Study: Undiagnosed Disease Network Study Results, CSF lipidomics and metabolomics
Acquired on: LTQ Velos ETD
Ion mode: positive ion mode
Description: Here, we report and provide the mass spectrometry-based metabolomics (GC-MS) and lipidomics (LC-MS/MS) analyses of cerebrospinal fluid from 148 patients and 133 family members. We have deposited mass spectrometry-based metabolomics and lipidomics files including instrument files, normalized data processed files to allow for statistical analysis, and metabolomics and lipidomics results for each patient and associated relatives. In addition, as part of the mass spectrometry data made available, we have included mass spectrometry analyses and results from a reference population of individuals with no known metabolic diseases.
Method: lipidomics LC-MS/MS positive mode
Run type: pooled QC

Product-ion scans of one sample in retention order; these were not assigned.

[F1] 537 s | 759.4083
104.003 | 2
127.015 | 6
138.016 | 3
159.177 | 3
176.181 | 3
181.040 | 3
197.056 | 7
227.068 | 54
241.062 | 11
245.094 | 13
301.054 | 3
301.153 | 3
359.134 | 3
361.156 | 3
363.172 | 12
371.202 | 4
401.208 | 100
419.238 | 5
552.926 | 3
559.077 | 3
573.171 | 3
575.350 | 40
691.313 | 13
701.358 | 23
711.453 | 3

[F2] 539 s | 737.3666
181.026 | 3
195.042 | 25
245.094 | 2
283.109 | 5
301.210 | 4
313.120 | 15
369.182 | 40
546.257 | 33
547.260 | 15
557.206 | 48
613.268 | 100
655.419 | 4
669.331 | 61

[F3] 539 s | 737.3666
546.235 | 3
613.228 | 4
655.409 | 3
669.303 | 100

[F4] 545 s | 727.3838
471.271 | 3
573.499 | 2
667.405 | 8
669.312 | 100
671.468 | 2
699.116 | 2
709.428 | 5
710.589 | 3

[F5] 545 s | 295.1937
99.114 | 3
109.137 | 7
119.160 | 4
123.147 | 8
125.148 | 5
147.005 | 4
151.165 | 5
165.129 | 3
167.119 | 3
178.073 | 4
183.100 | 10
199.212 | 7
206.141 | 4
207.232 | 3
219.218 | 6
221.273 | 8
225.261 | 3
235.234 | 12
238.143 | 4
239.283 | 16
249.212 | 9
251.185 | 4
259.199 | 12
263.320 | 100
265.237 | 5
267.326 | 4
276.257 | 4
277.228 | 93

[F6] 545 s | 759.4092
184.073 | 3
189.030 | 3
241.063 | 9
245.094 | 17
283.263 | 3
301.155 | 3
371.196 | 2
401.208 | 100
701.358 | 13

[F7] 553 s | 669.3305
369.197 | 25
385.178 | 16
557.171 | 7
613.242 | 100

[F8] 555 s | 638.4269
165.031 | 19
166.034 | 3
184.074 | 3
229.098 | 2
241.062 | 8
242.066 | 4
297.125 | 9
298.128 | 7
353.188 | 59
354.191 | 78
394.092 | 2
525.220 | 8
526.223 | 27
581.282 | 13
582.200 | 4
582.285 | 100

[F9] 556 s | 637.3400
165.031 | 3
241.063 | 2
297.125 | 4
353.188 | 44
525.151 | 1
525.221 | 10
581.283 | 62
637.342 | 100

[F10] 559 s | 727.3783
161.949 | 2
184.073 | 5
229.099 | 17
239.084 | 5
243.080 | 2
245.093 | 13
255.079 | 3
283.144 | 6
285.161 | 4
299.139 | 4
301.156 | 5
313.155 | 2
339.210 | 2
369.218 | 100
385.213 | 78
613.255 | 5
669.370 | 60

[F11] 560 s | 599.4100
97.101 | 2
117.091 | 3
133.086 | 35
134.090 | 3
164.131 | 2
177.112 | 11
180.015 | 3
219.174 | 92
220.177 | 100
221.181 | 35
253.817 | 2
255.233 | 3
265.924 | 2
313.118 | 3
357.145 | 3
371.224 | 3
487.981 | 2
494.817 | 2
506.301 | 2
543.190 | 13

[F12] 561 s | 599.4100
219.151 | 93
220.143 | 100
221.148 | 42
469.242 | 2
515.072 | 3
525.377 | 3
526.307 | 8
539.323 | 7
540.363 | 4
541.355 | 6
543.133 | 8
563.162 | 3
580.837 | 11
581.500 | 57
582.459 | 71
590.760 | 2
